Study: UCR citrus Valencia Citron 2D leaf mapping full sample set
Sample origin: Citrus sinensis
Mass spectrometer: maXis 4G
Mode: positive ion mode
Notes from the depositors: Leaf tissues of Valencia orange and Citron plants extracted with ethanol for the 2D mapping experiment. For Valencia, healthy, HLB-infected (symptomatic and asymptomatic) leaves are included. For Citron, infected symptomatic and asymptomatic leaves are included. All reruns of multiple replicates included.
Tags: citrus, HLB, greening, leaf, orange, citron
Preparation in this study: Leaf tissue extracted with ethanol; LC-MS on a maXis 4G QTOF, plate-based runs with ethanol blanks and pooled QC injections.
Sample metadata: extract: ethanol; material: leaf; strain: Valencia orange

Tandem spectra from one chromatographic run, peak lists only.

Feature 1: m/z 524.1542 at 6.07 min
163.0368:9%
177.0562:6%
244.0553:31%
257.0654:7%
272.0553:58%
413.0076:6%
427.0568:10%
464.1312:9%
465.1496:8%
498.4958:15%
498.9995:8%
507.4924:9%
521.1737:8%
524.1562:100%

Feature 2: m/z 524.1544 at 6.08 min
244.0612:60%
261.1477:9%
272.0529:57%
273.0616:15%
388.0077:10%
431.4204:10%
464.1240:23%
480.5882:10%
489.7467:12%
490.9911:12%
498.4929:17%
503.9753:10%
510.0051:12%
524.1500:100%

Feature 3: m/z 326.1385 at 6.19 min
227.0569:5%
242.0855:2%
255.0518:8%
270.0745:100%
271.0776:15%
326.1372:17%

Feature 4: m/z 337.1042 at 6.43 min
120.9895:4%
145.0217:5%
177.9775:3%
179.9683:4%
243.9351:3%
247.1394:4%
253.9927:4%
265.0806:4%
288.1497:4%
301.1585:3%
308.9228:4%
311.0610:4%
325.1226:4%
337.1030:100%

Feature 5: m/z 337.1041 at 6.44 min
123.0373:6%
123.1014:5%
138.0426:7%
140.0691:7%
169.0717:5%
196.9797:9%
240.9747:7%
241.0347:7%
276.1231:5%
286.9115:6%
315.8824:7%
318.2784:5%
332.2139:6%
337.1037:100%

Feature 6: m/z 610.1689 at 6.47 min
219.0658:12%
244.0596:7%
245.0659:6%
295.0800:11%
296.0911:8%
304.0949:6%
310.1093:17%
327.1092:6%
338.0959:41%
373.0670:7%
431.9772:7%
496.8717:6%
537.4092:7%
610.1675:100%

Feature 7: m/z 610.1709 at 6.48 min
148.0497:5%
229.0383:6%
272.0536:21%
273.0580:9%
293.9449:7%
310.0941:9%
311.1093:10%
319.1021:6%
325.0896:12%
338.1005:9%
339.0863:6%
380.1196:8%
408.2065:6%
610.1659:100%

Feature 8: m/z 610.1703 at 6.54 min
186.0551:7%
203.0340:11%
244.0649:16%
245.0666:7%
272.0578:39%
273.0598:22%
274.0634:12%
323.0911:8%
338.0947:20%
338.1218:20%
339.1207:19%
340.1161:7%
473.1217:7%
610.1692:100%

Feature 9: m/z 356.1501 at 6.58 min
198.0549:8%
240.0607:7%
266.8667:5%
272.0543:8%
292.6901:5%
295.2964:5%
298.0024:5%
298.0694:8%
300.0837:9%
323.1472:5%
326.1018:14%
326.2691:5%
340.1165:7%
356.1505:100%

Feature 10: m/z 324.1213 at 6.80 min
144.9868:10%
221.0806:8%
235.0992:10%
244.0597:5%
265.0737:6%
265.0926:9%
291.0881:8%
292.0903:6%
293.0636:4%
294.0712:41%
295.0734:12%
309.0988:8%
310.1165:8%
324.1253:100%

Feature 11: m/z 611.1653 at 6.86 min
232.0620:15%
274.0695:33%
286.0690:13%
322.9100:17%
324.0944:33%
338.1044:19%
339.1072:27%
340.1210:48%
341.1281:21%
368.1187:19%
491.0191:16%
491.2815:17%
548.0199:13%
611.1649:100%

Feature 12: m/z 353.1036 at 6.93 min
140.9757:11%
176.0383:10%
187.0806:11%
201.0346:9%
243.0880:9%
264.0612:9%
266.0347:11%
279.0824:9%
282.0890:10%
288.9301:11%
306.0640:11%
334.9767:10%
337.0678:20%
353.1026:100%

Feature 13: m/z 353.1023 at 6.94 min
118.0366:13%
140.9651:14%
201.0555:15%
202.0572:9%
238.0573:11%
239.0668:12%
245.0692:14%
260.7440:18%
266.0323:10%
324.0771:21%
329.8507:14%
335.0818:12%
342.9736:9%
353.1050:100%

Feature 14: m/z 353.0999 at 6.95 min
144.9720:6%
191.0386:10%
201.0461:7%
255.0532:10%
258.0463:6%
265.9489:9%
290.0854:7%
296.0919:6%
298.0512:10%
322.1136:8%
324.0983:9%
337.0620:8%
338.0735:8%
353.1021:100%

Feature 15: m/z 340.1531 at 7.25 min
132.8768:3%
227.0468:3%
227.8034:3%
256.0594:11%
270.0721:5%
280.0610:3%
282.0669:6%
282.1113:3%
284.0560:3%
290.0202:3%
310.1027:10%
320.0609:3%
322.0703:3%
340.1557:100%

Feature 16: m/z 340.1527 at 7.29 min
229.0551:3%
256.0587:4%
257.0580:2%
267.0474:2%
269.0630:3%
270.0688:5%
282.0740:11%
284.0673:2%
284.0972:3%
294.1087:3%
310.1071:11%
325.1286:3%
338.2683:3%
340.1544:100%

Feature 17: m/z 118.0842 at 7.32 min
94.9400:10%
107.0153:11%
113.9641:18%
118.0852:100%

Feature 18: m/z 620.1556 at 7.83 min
191.9518:5%
273.0749:4%
280.0942:5%
410.0906:5%
441.0953:7%
455.0950:7%
472.0959:47%
473.1180:12%
500.0796:5%
575.1521:10%
591.2015:5%
592.1578:16%
593.1726:5%
620.1533:100%

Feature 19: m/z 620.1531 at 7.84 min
181.1194:6%
203.9733:8%
257.1149:6%
304.0928:6%
362.0916:8%
413.0550:6%
440.0732:8%
455.1110:9%
472.1012:33%
531.3047:6%
583.4738:9%
592.1620:10%
609.2172:6%
620.1547:100%

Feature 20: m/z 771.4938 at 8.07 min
168.0041:4%
171.0586:5%
195.9226:3%
392.2155:3%
423.8876:3%
449.8987:3%
463.2579:4%
507.2845:5%
685.3719:7%
685.4141:3%
687.3503:4%
727.4694:4%
767.5245:3%
771.4882:100%

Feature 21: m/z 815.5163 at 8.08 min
135.0009:5%
199.0928:7%
313.2710:5%
322.1024:5%
391.1723:5%
558.8974:7%
565.2408:5%
575.8771:5%
724.1186:6%
729.4030:17%
730.4058:10%
743.4297:7%
777.3681:5%
815.5110:100%

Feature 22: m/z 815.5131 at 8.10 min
209.1166:5%
243.1228:4%
260.1227:4%
266.8402:3%
279.1573:3%
303.1354:5%
435.8915:3%
567.2877:4%
727.7814:3%
729.4023:16%
811.5510:7%
811.6514:4%
813.3221:3%
815.5145:100%

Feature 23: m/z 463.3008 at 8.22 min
107.0791:6%
189.9253:5%
215.0979:4%
242.9848:5%
273.1044:4%
302.9477:4%
336.8542:4%
337.2746:12%
377.1827:5%
399.8492:3%
400.9225:6%
447.2943:6%
461.2743:3%
463.3061:100%

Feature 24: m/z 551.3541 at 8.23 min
215.0879:8%
271.9938:6%
292.2346:8%
293.2298:8%
328.8530:6%
389.9391:7%
463.5678:10%
465.2628:4%
466.2471:4%
467.0174:6%
544.1439:7%
551.3475:100%

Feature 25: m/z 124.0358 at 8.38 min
100.0305:35%
124.0358:100%

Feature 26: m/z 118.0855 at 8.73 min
107.0188:14%
118.0855:100%

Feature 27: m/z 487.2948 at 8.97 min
147.0363:11%
183.0841:13%
201.0118:11%
248.8847:10%
263.0404:59%
304.9281:8%
319.1066:100%
374.8503:10%
375.1711:72%
376.1756:26%
431.2326:65%
432.2343:30%
444.4081:9%
485.1957:10%

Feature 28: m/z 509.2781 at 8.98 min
194.9416:8%
240.9317:10%
251.1328:10%
263.0660:7%
360.7513:10%
378.1762:6%
388.0328:8%
419.1123:7%
448.9536:8%
450.1732:13%
468.9591:6%
489.3017:8%
509.2851:100%

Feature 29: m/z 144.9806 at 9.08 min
84.9561:13%
93.9521:7%
102.9673:8%
121.9410:6%
121.9647:100%
129.0251:7%
131.9589:23%
144.9783:56%

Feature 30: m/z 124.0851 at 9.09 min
82.9268:5%
124.0852:100%

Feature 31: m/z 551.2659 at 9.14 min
117.9627:7%
276.1479:6%
407.4394:9%
435.2153:9%
445.1896:7%
449.2320:8%
460.2091:7%
461.2285:7%
464.2148:7%
478.2384:9%
532.4033:6%
533.2568:13%
535.2587:7%
551.2661:100%

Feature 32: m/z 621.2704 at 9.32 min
403.1820:5%
405.2016:3%
433.2029:5%
447.2114:6%
449.2224:3%
460.1826:3%
461.1962:6%
475.2062:4%
522.2602:4%
547.2429:10%
548.2365:7%
593.2812:12%
594.2783:4%
621.2717:100%

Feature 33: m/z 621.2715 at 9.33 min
417.1776:4%
420.1986:4%
431.1888:5%
433.1989:9%
434.2097:4%
446.2082:3%
447.2139:6%
461.1925:5%
475.2062:3%
519.2383:7%
547.2236:5%
548.2430:4%
549.2587:3%
621.2714:100%

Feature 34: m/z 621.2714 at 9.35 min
403.1972:11%
419.1996:7%
444.2346:9%
458.1915:9%
460.2202:8%
461.1938:8%
474.2082:10%
501.4362:7%
519.2429:16%
520.2614:7%
521.2579:9%
547.2308:20%
549.2488:19%
621.2726:100%

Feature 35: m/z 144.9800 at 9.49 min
121.9645:100%
126.9696:7%
131.9586:18%
133.9561:6%
144.9815:30%

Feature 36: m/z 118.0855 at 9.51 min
116.9654:5%
117.0509:13%
117.9591:29%
118.0290:10%
118.0859:100%

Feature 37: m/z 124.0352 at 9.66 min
79.0562:82%
124.0349:100%

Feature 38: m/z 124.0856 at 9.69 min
123.0861:5%
123.9627:18%
124.0362:23%
124.0858:100%

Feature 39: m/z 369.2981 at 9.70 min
97.9893:9%
124.0884:9%
201.1587:9%
326.1249:5%
369.2971:100%

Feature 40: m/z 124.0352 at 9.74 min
83.0595:18%
115.9651:19%
124.0379:100%

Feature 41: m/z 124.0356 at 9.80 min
81.0669:33%
82.9263:21%
97.9534:27%
124.0324:100%

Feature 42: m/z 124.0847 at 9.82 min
106.0282:14%
107.0510:13%
124.0866:100%

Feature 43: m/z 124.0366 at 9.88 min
82.9260:10%
96.0470:19%
100.0061:12%
111.9441:9%
115.9579:10%
124.0345:100%

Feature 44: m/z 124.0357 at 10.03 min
105.9414:69%
110.0262:54%
124.0362:100%

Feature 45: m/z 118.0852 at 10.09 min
94.9458:8%
118.0842:100%

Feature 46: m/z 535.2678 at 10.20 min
125.1379:5%
296.1309:4%
405.2022:12%
418.1758:5%
421.2440:9%
433.2257:7%
434.2840:5%
435.2418:7%
447.2171:10%
462.2448:5%
477.2252:5%
507.2387:5%
507.2727:10%
535.2675:100%

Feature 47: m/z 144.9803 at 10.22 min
85.0391:16%
86.0375:9%
103.9547:12%
121.9648:100%
123.9475:6%
123.9659:6%
125.9581:4%
131.9610:38%
133.9600:11%
144.9783:77%

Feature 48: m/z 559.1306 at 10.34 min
198.9869:4%
226.0378:5%
251.1091:3%
268.9834:6%
280.8855:5%
282.0424:8%
373.0991:13%
374.0949:5%
394.2320:6%
477.7147:4%
516.8680:4%
557.2684:5%
557.4268:7%
559.1306:100%

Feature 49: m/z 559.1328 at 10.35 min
167.1019:3%
225.0634:5%
227.0401:4%
266.9864:3%
285.0119:4%
301.2155:3%
308.8420:3%
339.0132:3%
356.0685:2%
375.0791:3%
413.2248:3%
547.4862:3%
551.3134:3%
559.1323:100%

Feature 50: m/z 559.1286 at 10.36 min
193.0853:6%
226.0505:5%
227.0419:7%
227.9682:7%
288.8434:5%
301.0778:5%
357.0898:5%
371.0708:6%
373.0951:14%
383.1054:5%
386.8805:6%
541.1226:6%
557.2772:5%
559.1346:100%

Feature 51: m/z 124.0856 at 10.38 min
115.9622:5%
124.0864:100%

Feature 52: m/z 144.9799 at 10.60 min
85.0377:4%
121.9640:100%
123.9615:8%
131.9608:24%
135.9815:2%
144.9792:38%

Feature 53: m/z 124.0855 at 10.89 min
79.0603:7%
80.0467:5%
100.9353:5%
101.9457:3%
112.9509:4%
115.9665:9%
124.0849:100%

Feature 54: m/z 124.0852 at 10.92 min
82.9256:2%
124.0847:100%

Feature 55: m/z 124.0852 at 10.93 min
115.9656:5%
124.0845:100%

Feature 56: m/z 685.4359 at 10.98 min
125.0917:4%
137.0947:5%
324.1581:6%
353.2804:14%
355.2828:5%
385.1542:9%
549.6991:4%
575.3679:6%
629.5421:4%
645.5900:3%
664.4948:5%
665.4576:4%
683.4128:8%
685.4413:100%

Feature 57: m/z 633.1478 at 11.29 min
207.0283:6%
208.0350:6%
225.0376:9%
227.0368:4%
282.0509:5%
293.2087:4%
312.0530:6%
355.1762:6%
356.0860:5%
361.0294:5%
363.0237:6%
371.0908:6%
374.0957:10%
633.1543:100%

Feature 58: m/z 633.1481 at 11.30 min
168.0557:7%
226.0405:4%
227.0361:4%
300.0616:5%
301.0623:5%
352.8472:5%
360.0280:5%
372.0940:7%
397.8239:6%
425.2245:5%
434.1156:6%
447.0835:5%
591.8134:5%
633.1484:100%

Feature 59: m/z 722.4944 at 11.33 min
383.1400:21%
419.2551:5%
439.2036:17%
495.2670:27%
551.3289:31%
552.3181:5%
607.4020:20%
608.4302:5%
663.4517:43%
663.5411:5%
664.4568:12%
685.3453:6%
685.4335:100%
686.4357:30%

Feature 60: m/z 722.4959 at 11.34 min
327.0771:8%
383.1346:6%
439.1994:14%
440.1977:6%
495.2635:27%
496.2811:7%
551.3313:23%
552.3307:10%
607.3910:11%
663.4487:24%
664.4560:16%
685.4357:100%
686.4332:18%
686.4845:6%

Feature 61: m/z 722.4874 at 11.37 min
251.0517:6%
327.0668:8%
439.2033:14%
495.2281:5%
495.2655:23%
551.3199:18%
607.3878:8%
607.4279:6%
608.4113:9%
663.4567:51%
664.4580:11%
664.5012:5%
685.4357:100%
686.4407:16%

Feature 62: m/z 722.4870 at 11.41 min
251.0480:6%
327.0785:9%
383.1453:12%
439.2090:15%
495.2649:23%
496.2634:6%
551.3345:18%
607.4001:11%
608.3934:9%
663.4512:28%
664.4605:20%
665.4583:9%
685.4372:100%
686.4392:29%

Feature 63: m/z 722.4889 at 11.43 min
327.0674:7%
328.0721:8%
383.1393:13%
439.1967:24%
440.1967:8%
495.2647:26%
551.3267:12%
552.3401:11%
607.3859:14%
608.3918:8%
663.4490:30%
664.4592:16%
685.4362:100%
686.4290:28%

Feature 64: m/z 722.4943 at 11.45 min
264.9706:3%
327.0800:5%
383.1404:13%
439.1956:9%
449.8930:4%
495.2655:19%
496.2710:13%
551.3320:15%
607.3925:26%
663.4596:34%
664.4556:10%
665.4547:4%
685.4380:100%
686.4523:17%

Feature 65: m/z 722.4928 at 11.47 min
307.1126:5%
327.0712:11%
327.0920:10%
383.1434:19%
439.2050:28%
495.2679:40%
496.2686:12%
551.3354:24%
552.3314:10%
607.3841:13%
663.4576:30%
664.4578:35%
685.4377:100%
686.4414:40%

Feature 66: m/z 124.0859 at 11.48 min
100.9375:3%
120.9698:1%
124.0849:100%

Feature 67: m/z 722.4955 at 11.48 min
251.0467:14%
327.0831:14%
383.1376:8%
439.2092:15%
495.2665:34%
496.2703:9%
551.3325:18%
552.3337:11%
607.3890:12%
608.3926:9%
663.4546:37%
664.4688:11%
685.4379:100%
686.4426:29%

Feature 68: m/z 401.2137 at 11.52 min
191.1427:14%
262.0470:20%
278.0791:14%
352.6753:69%
353.1779:100%
353.6741:50%
354.1794:19%
354.6720:15%
361.6761:16%
373.6721:14%
389.7079:36%
390.2076:37%
390.7008:25%
391.2159:24%

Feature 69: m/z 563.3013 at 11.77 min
405.1996:3%
419.2214:5%
420.2273:4%
433.2331:3%
434.2046:3%
434.2464:5%
435.2526:8%
447.2162:9%
448.2194:3%
461.2295:4%
507.2669:3%
535.3040:6%
536.2687:3%
563.3011:100%

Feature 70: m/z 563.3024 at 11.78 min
405.1985:2%
419.2228:3%
433.2060:3%
434.2467:4%
435.2451:3%
447.2211:11%
448.2236:3%
461.2332:3%
462.2487:2%
507.2804:3%
535.2646:5%
535.3079:4%
560.5295:2%
563.3016:100%

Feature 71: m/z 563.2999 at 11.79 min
405.1970:3%
418.2123:3%
419.1975:2%
419.2231:4%
433.1872:3%
435.2527:5%
445.1982:3%
447.2162:12%
448.2223:2%
448.2655:2%
535.2617:5%
535.3108:3%
560.3752:2%
563.2997:100%

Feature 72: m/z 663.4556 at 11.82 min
251.0439:37%
265.0927:12%
301.9136:13%
327.0782:46%
383.1349:35%
439.1957:73%
440.2050:11%
495.2671:100%
496.2707:45%
551.3384:33%
607.3380:11%
607.3940:71%
622.9913:12%
663.4588:57%

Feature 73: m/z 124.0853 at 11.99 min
115.9701:2%
124.0852:100%

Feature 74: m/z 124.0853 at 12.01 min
83.0580:5%
115.9595:2%
124.0867:100%

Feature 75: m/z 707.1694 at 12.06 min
82.9420:3%
123.0320:3%
167.0739:2%
225.0423:2%
226.0551:2%
248.9887:2%
300.0614:4%
357.0693:4%
359.0270:2%
373.0991:3%
375.1111:2%
385.9973:2%
431.0859:4%
707.1700:100%

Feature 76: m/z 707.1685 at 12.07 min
137.0918:2%
162.8893:2%
207.0344:2%
209.0097:3%
223.0689:4%
285.0095:3%
299.0584:2%
357.0756:2%
371.0940:6%
373.0849:2%
452.7277:2%
665.4336:2%
704.2208:2%
707.1694:100%

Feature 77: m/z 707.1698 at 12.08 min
148.9946:3%
173.9864:3%
202.0020:3%
223.0748:3%
225.0511:3%
242.8480:3%
267.0078:3%
299.0602:5%
371.1002:5%
373.0952:6%
430.0883:3%
446.1304:5%
541.8622:3%
707.1713:100%

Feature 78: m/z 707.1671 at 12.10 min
82.9498:6%
217.1183:5%
224.0714:5%
299.0742:5%
299.9908:6%
359.0054:5%
369.7924:8%
371.1002:7%
382.1038:6%
462.7611:5%
518.9791:5%
663.4716:6%
703.5495:6%
707.1710:100%

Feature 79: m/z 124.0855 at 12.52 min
83.0583:1%
121.9636:1%
124.0855:100%

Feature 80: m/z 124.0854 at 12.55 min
83.0591:1%
100.9415:1%
107.0611:1%
108.0653:1%
124.0852:100%

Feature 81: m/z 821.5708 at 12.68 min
147.0500:10%
161.0688:8%
164.0757:8%
180.9179:8%
227.1942:10%
310.2061:14%
313.0869:10%
322.2393:10%
357.1531:7%
505.1164:9%
735.4633:18%
736.4258:10%
817.6543:9%
821.5767:100%

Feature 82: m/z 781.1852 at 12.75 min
224.0640:4%
225.0412:4%
285.0051:4%
299.0620:6%
300.0583:3%
371.1031:5%
372.0995:6%
373.1011:5%
374.1018:5%
505.1020:4%
777.5430:24%
778.5515:12%
779.5541:6%
781.1880:100%

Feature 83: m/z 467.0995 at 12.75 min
173.9846:5%
215.9986:5%
246.1938:5%
253.1443:4%
267.1264:6%
285.0128:7%
304.8146:4%
359.0088:7%
360.0368:5%
400.7575:5%
405.2212:4%
450.1604:4%
465.1829:4%
467.0983:100%

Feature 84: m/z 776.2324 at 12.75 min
223.0639:52%
225.0469:50%
227.2010:55%
281.0496:69%
285.0056:44%
286.0071:30%
299.0578:100%
355.0694:99%
356.0788:33%
359.0319:35%
371.1010:81%
429.0964:33%
445.1148:44%
447.1228:28%

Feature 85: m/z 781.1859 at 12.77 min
149.0451:3%
223.0608:6%
225.0469:4%
285.0049:5%
299.0711:4%
356.0696:4%
371.1114:5%
372.1004:12%
429.0941:4%
445.1183:6%
777.5510:14%
778.5399:8%
779.5543:7%
781.1864:100%

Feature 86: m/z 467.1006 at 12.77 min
203.0276:7%
215.9987:9%
225.0444:6%
225.0674:11%
237.1475:6%
286.0718:6%
309.1179:8%
323.2038:9%
347.2474:6%
362.0270:6%
406.2270:9%
424.7355:6%
447.8448:7%
467.1025:100%

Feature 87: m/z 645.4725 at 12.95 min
165.0569:12%
183.0300:11%
282.1892:10%
282.2687:9%
309.0300:7%
321.9912:12%
359.0994:8%
365.0233:12%
415.4110:9%
422.8062:10%
461.4117:7%
564.6105:9%
598.3785:6%
645.4767:100%

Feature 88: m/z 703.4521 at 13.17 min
168.0354:5%
178.0978:7%
191.0354:6%
228.0244:5%
322.1095:5%
408.2855:5%
529.2168:5%
575.4662:6%
587.5461:19%
625.4308:5%
631.2660:5%
637.9245:5%
682.4853:7%
703.4532:100%

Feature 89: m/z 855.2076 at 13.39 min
207.0333:20%
226.0434:11%
299.0579:23%
300.0627:14%
355.0667:24%
356.0712:13%
357.0659:15%
371.0990:31%
372.1037:26%
373.1038:14%
445.1179:19%
446.1216:16%
447.1179:18%
855.2086:100%

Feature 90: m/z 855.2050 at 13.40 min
168.0539:7%
207.0341:7%
225.0403:11%
287.0017:8%
355.0687:14%
356.0726:10%
371.0994:25%
372.1026:18%
373.0960:20%
374.0949:9%
445.1226:16%
446.1222:10%
448.1179:9%
855.2059:100%

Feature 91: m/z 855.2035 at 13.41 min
225.0447:19%
281.0533:12%
298.0879:13%
299.0581:11%
355.0693:13%
356.0680:13%
357.0793:11%
359.0322:11%
371.0995:31%
372.1002:23%
373.0999:17%
445.1166:27%
446.1210:20%
855.2028:100%
